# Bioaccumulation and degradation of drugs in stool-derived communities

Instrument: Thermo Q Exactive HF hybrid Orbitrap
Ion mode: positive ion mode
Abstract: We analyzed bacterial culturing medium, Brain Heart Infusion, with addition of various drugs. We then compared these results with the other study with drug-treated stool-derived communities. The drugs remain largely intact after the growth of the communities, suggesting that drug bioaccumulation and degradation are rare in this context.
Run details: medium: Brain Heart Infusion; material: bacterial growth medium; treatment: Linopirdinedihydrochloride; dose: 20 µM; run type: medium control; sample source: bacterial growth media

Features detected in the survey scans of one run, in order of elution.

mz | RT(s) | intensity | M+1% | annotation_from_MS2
144.982 | 20 | 2.0e8 | 4 |
214.090 | 20 | 1.2e8 | 10 |
113.964 | 20 | 2.8e7 | 2 |
111.092 | 20 | 1.3e7 | 8 |
114.092 | 20 | 7.5e6 | 7 |
113.108 | 20 | 6.7e6 | - |
105.954 | 20 | 6.1e6 | - |
139.963 | 20 | 6.1e6 | 3 |
184.181 | 20 | 5.5e6 | - |
123.964 | 20 | 5.5e6 | - |
287.889 | 21 | 3.1e7 | 7 |
328.916 | 21 | 2.5e7 | 11 |
159.969 | 21 | 2.3e7 | - |
305.899 | 21 | 1.3e7 | - |
359.819 | 21 | 5.1e6 | 13 |
182.985 | 21 | 1.3e8 | 4 |
141.959 | 21 | 9.5e7 | 3 |
163.133 | 21 | 1.1e7 | 8 |
180.990 | 21 | 7.6e6 | 5 |
186.981 | 21 | 6.7e6 | - |
139.988 | 21 | 5.5e6 | 5 |
589.397 | 21 | 1.2e7 | 39 | C33H57N4OS2+
385.246 | 23 | 5.1e7 | 21 | C19H37N4S2+
569.406 | 23 | 1.3e7 | 35 |
138.995 | 23 | 1.1e7 | - |
351.235 | 23 | 6.9e6 | 20 |
97.969 | 23 | 5.4e6 | - |
459.240 | 23 | 6.0e6 | 25 |
431.209 | 24 | 6.2e6 | 23 |
415.212 | 25 | 5.6e7 | 27 |
137.107 | 25 | 2.1e7 | - | C8H13N2+
437.193 | 25 | 1.2e7 | - |
199.113 | 25 | 1.2e7 | - |
362.290 | 25 | 1.0e7 | - |
390.321 | 25 | 9.0e6 | - |
327.253 | 25 | 6.2e6 | - |
119.086 | 25 | 5.2e6 | - |
432.238 | 25 | 1.3e8 | 27 |
460.270 | 25 | 9.3e6 | - |
109.076 | 25 | 9.4e7 | 7 | C6H9N2+
461.294 | 25 | 1.5e7 | 32 |
806.380 | 25 | 1.0e7 | 65 |
84.081 | 25 | 5.8e6 | - |
154.990 | 25 | 5.4e6 | - |
193.170 | 25 | 5.0e6 | - |
392.176 | 26 | 1.0e9 | 28 | Linopirdine, C26H21N3O [M+H]+
211.144 | 26 | 8.9e7 | 11 |
196.592 | 26 | 8.0e7 | 28 |
110.020 | 26 | 3.1e7 | - |
328.915 | 26 | 2.0e7 | 11 |
352.096 | 26 | 1.6e7 | 15 |
98.042 | 26 | 1.1e7 | - |
287.889 | 26 | 1.1e7 | 9 |
102.128 | 26 | 9.2e6 | 7 | C6H16N+
98.045 | 26 | 8.4e6 | - |
60.045 | 26 | 7.2e6 | - |
111.092 | 26 | 5.8e6 | - |
305.899 | 26 | 5.4e6 | - |
167.118 | 26 | 5.3e6 | - |
180.102 | 26 | 4.7e6 | 9 |
197.129 | 26 | 4.1e7 | 10 |
105.037 | 26 | 1.0e7 | 6 |
345.053 | 26 | 9.6e6 | 12 |
338.080 | 26 | 6.5e6 | 17 |
265.097 | 26 | 6.3e6 | 25 |
245.128 | 26 | 6.6e7 | 15 |
79.022 | 26 | 6.7e6 | - |
144.048 | 26 | 6.7e6 | - |
284.139 | 26 | 5.9e6 | - |
329.025 | 26 | 4.9e6 | 11 |
229.101 | 27 | 2.8e7 | 10 | C10H17N2O2S+
152.071 | 27 | 8.1e6 | 10 | C8H10NO2+
156.102 | 27 | 7.1e6 | 10 | C8H14NO2+
153.102 | 27 | 1.4e7 | 7 | C8H13N2O+
165.102 | 27 | 1.2e7 | 10 | C9H13N2O+
105.037 | 27 | 1.0e7 | 6 |
114.092 | 27 | 5.0e6 | 8 |
110.060 | 28 | 1.3e7 | - | C6H8NO+
142.086 | 28 | 1.0e7 | - |
96.045 | 28 | 6.5e6 | - |
197.001 | 30 | 4.7e6 | - |
241.155 | 31 | 1.2e7 | 12 | C12H21N2O3+
125.071 | 31 | 5.0e6 | 7 | C6H9N2O+
141.959 | 31 | 1.2e7 | - |
79.022 | 31 | 9.7e6 | - |
202.144 | 31 | 7.6e6 | 12 | C10H20NO3+
139.087 | 32 | 3.4e7 | 7 | C7H11N2O+
93.037 | 32 | 2.5e7 | 3 |
195.113 | 32 | 1.3e7 | 11 | C10H15N2O2+
110.020 | 32 | 1.1e7 | - |
98.512 | 32 | 6.3e6 | - |
309.087 | 32 | 5.0e6 | 19 |
181.097 | 32 | 5.3e6 | 9 | C9H13N2O2+
79.022 | 32 | 5.9e7 | - |
86.060 | 32 | 2.3e7 | 5 |
430.201 | 32 | 1.4e7 | 19 | C19H32N3O6S+
227.139 | 32 | 8.0e6 | 12 | C11H19N2O3+
114.055 | 32 | 7.5e6 | 5 | C5H8NO2+
100.076 | 33 | 1.1e8 | 5 |
261.124 | 33 | 1.3e7 | 15 | cyclo(tyrosyl-prolyl), C14H16N2O3 [M+H]+
110.060 | 33 | 1.2e7 | - | C6H8NO+
361.048 | 33 | 5.2e6 | 16 |
128.514 | 33 | 4.6e6 | - |
219.973 | 33 | 5.6e7 | 5 |
178.946 | 33 | 2.0e7 | - |
252.123 | 33 | 6.1e6 | - | C13H18NO4+
257.143 | 33 | 5.3e6 | - | C11H21N4OS+
135.500 | 34 | 5.7e6 | - |
126.494 | 34 | 5.7e6 | - |
287.197 | 34 | 4.7e6 | 16 |
79.022 | 35 | 4.7e9 | 3 |
110.060 | 35 | 3.2e7 | - | C6H8NO+
178.090 | 35 | 6.4e6 | - |
157.027 | 35 | 5.2e6 | - |
144.988 | 35 | 2.4e7 | - |
254.965 | 35 | 4.6e6 | - |
80.021 | 35 | 5.0e7 | - |
256.960 | 36 | 7.3e7 | 6 |
79.022 | 36 | 5.4e9 | 3 |
157.035 | 36 | 8.4e8 | 4 | C4H13O2S2+
123.055 | 36 | 5.7e7 | - | Nicotinamide, C6H6N2O [M+H]+
80.021 | 36 | 5.2e7 | - |
63.998 | 36 | 2.7e7 | - |
158.035 | 36 | 1.2e7 | - |
101.003 | 36 | 5.1e6 | - |
79.022 | 37 | 5.2e9 | 3 |
79.022 | 37 | 5.2e9 | 3 |
61.011 | 38 | 2.2e7 | - |
120.048 | 38 | 1.1e7 | - |
79.022 | 38 | 4.8e9 | - |
123.055 | 38 | 9.0e7 | 8 | Nicotinamide, C6H6N2O [M+H]+
81.017 | 39 | 2.8e8 | - |
273.950 | 39 | 5.2e6 | - |
261.123 | 41 | 2.5e7 | 16 | cyclo(tyrosyl-prolyl), C14H16N2O3 [M+H]+
79.022 | 41 | 2.7e9 | 2 |
110.060 | 41 | 2.8e7 | - | C6H8NO+
218.139 | 41 | 7.3e6 | 13 | C10H20NO4+
183.113 | 41 | 6.0e6 | - | C9H15N2O2+
126.055 | 42 | 9.3e6 | - | C6H8NO2+
199.108 | 42 | 8.4e6 | - |
167.082 | 42 | 5.2e6 | - | C8H11N2O2+
86.060 | 42 | 9.0e6 | - |
169.097 | 42 | 7.3e6 | - | C8H13N2O2+
236.963 | 43 | 4.6e6 | - |
102.128 | 43 | 7.2e6 | - | C6H16N+
86.060 | 43 | 3.5e7 | 4 |
146.081 | 43 | 2.6e7 | 7 | C6H12NO3+
155.082 | 43 | 8.0e6 | 9 |
227.139 | 43 | 4.8e6 | - | C11H19N2O3+
79.022 | 44 | 9.7e8 | - |
80.021 | 44 | 9.0e6 | - |
193.170 | 45 | 8.3e6 | 12 | C12H21N2+
79.022 | 45 | 6.0e8 | - |
110.020 | 46 | 4.7e6 | - |
182.129 | 47 | 7.1e6 | 9 |
98.060 | 47 | 6.8e6 | 6 |
169.076 | 47 | 4.6e6 | - |
179.154 | 47 | 1.5e7 | 13 |
314.207 | 47 | 1.4e7 | 16 |
140.071 | 47 | 1.0e7 | - | C7H10NO2+
205.170 | 47 | 4.7e6 | 15 |
182.985 | 48 | 2.6e7 | - |
213.139 | 49 | 8.5e6 | 14 | C14H17N2+
141.959 | 49 | 7.8e6 | - |
185.097 | 49 | 5.0e6 | 13 |
165.139 | 49 | 2.9e7 | 10 | C10H17N2+
102.128 | 49 | 9.6e6 | 7 | C6H16N+
191.154 | 49 | 1.0e7 | 13 | C12H19N2+
293.113 | 50 | 7.2e6 | - |
79.022 | 52 | 2.1e8 | - |
199.123 | 52 | 1.1e7 | 15 | C13H15N2+
185.092 | 52 | 8.3e6 | 9 |
250.116 | 52 | 8.1e6 | 11 |
157.097 | 52 | 6.8e6 | 6 | C7H13N2O2+
298.097 | 52 | 9.6e7 | 12 | 5'-methylthioadenosine, C11H15N5O3S [M+H]+
228.134 | 52 | 5.8e7 | 10 | C10H18N3O3+
211.108 | 52 | 1.1e7 | 11 | C10H15N2O3+
136.062 | 52 | 5.1e6 | 6 | C5H6N5+
151.123 | 54 | 3.6e7 | 10 | C9H15N2+
213.123 | 54 | 6.5e6 | - | C10H17N2O3+
243.134 | 55 | 1.0e7 | 11 | C11H19N2O4+
262.119 | 55 | 6.0e6 | 17 | C13H16N3O3+
185.107 | 56 | 1.1e7 | 12 | C12H13N2+
186.076 | 57 | 7.0e6 | 8 | C8H12NO4+
61.040 | 57 | 6.1e6 | - |
81.017 | 57 | 6.7e6 | - |
220.118 | 58 | 6.4e7 | 9 | pantothenic acid, C9H17NO5 [M+H]+
225.123 | 58 | 1.3e7 | 11 | C11H17N2O3+
183.092 | 58 | 5.9e6 | - |
242.150 | 58 | 7.0e7 | - |
124.087 | 59 | 7.4e6 | - | C6H10N3+
204.123 | 59 | 4.6e6 | 10 | C9H18NO4+
199.108 | 60 | 3.7e7 | 10 | C9H15N2O3+
264.132 | 61 | 1.2e7 | 13 |
243.154 | 61 | 6.6e6 | - |
411.260 | 61 | 2.2e7 | 22 | C20H35N4O5+
132.102 | 61 | 1.8e7 | 6 | C6H14NO2+
175.108 | 61 | 1.4e7 | 6 |
86.097 | 61 | 5.3e6 | - |
185.092 | 62 | 1.3e7 | 8 | C8H13N2O3+
